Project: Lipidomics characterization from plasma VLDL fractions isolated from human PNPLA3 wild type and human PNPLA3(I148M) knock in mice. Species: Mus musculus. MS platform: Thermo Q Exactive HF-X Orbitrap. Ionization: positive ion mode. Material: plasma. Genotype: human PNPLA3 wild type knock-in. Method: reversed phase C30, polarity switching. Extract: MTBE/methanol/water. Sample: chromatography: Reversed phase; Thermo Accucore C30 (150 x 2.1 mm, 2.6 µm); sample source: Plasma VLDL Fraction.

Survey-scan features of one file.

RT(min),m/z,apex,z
25.48,373.3071,1.5e5,-
25.48,317.1830,1.2e5,-
25.49,311.2186,4.4e5,-
25.49,314.1524,4.0e5,-
25.49,333.2143,2.3e5,-
25.49,276.1816,1.2e5,-
25.51,334.2430,2.1e5,-
25.51,254.1974,1.9e5,-
25.51,435.2210,1.4e5,-
25.52,292.1514,3.8e5,-
25.52,275.1613,3.0e5,-
25.52,360.1579,2.2e5,-
25.52,316.1506,2.2e5,-
25.54,256.0868,2.2e5,-
25.54,319.1724,1.6e5,-
25.54,305.2334,1.5e5,-
25.57,259.1874,2.9e5,-
25.57,230.1612,2.3e5,-
25.57,225.2345,1.8e5,-
25.57,385.2309,1.2e5,-
25.57,224.9313,1.2e5,-
25.58,306.0310,2.7e5,-
25.60,288.1775,4.4e5,-
25.60,298.2068,1.7e5,-
25.60,336.2587,1.5e5,-
25.61,214.1663,1.5e5,-
25.61,296.1829,1.2e5,-
25.63,301.1980,1.8e5,-
25.63,225.1878,1.7e5,-
25.63,260.1833,1.5e5,-
25.64,225.1813,4.1e5,-
25.64,302.1932,2.6e5,-
25.64,314.1928,2.0e5,-
25.64,359.2151,1.4e5,-
25.66,274.1655,1.3e5,-
25.66,248.1615,1.3e5,-
25.66,223.1305,1.2e5,-
25.66,272.1834,1.2e5,-
25.69,261.1666,1.3e5,-
25.70,294.1670,2.7e5,-
25.70,316.0016,1.8e5,-
25.70,245.0811,1.2e5,-
25.72,228.0735,2.0e5,-
25.72,244.0856,1.3e5,-
25.72,223.9885,1.2e5,-
25.73,220.9346,1.2e5,-
25.76,399.2443,1.3e5,-
25.78,351.1284,2.2e5,-
25.78,294.1109,1.7e5,-
25.78,225.0550,1.3e5,-
25.79,245.0543,3.6e5,-
25.79,323.9314,1.5e5,-
25.79,214.0499,1.2e5,-
25.81,218.0714,2.3e5,-
25.81,248.1057,1.7e5,-
25.82,227.0904,3.2e5,-
25.82,247.0496,1.7e5,-
25.82,226.0499,1.3e5,-
25.85,296.9706,2.1e5,-
25.99,223.0700,4.9e5,-
26.03,225.0655,2.2e5,-
28.02,256.0867,1.6e5,-
28.41,261.0657,4.9e5,-
28.41,223.9883,3.1e5,-
28.41,256.0866,3.0e5,-
28.41,201.0082,2.9e5,-
28.41,243.0193,2.5e5,-
28.43,223.0147,1.5e5,-
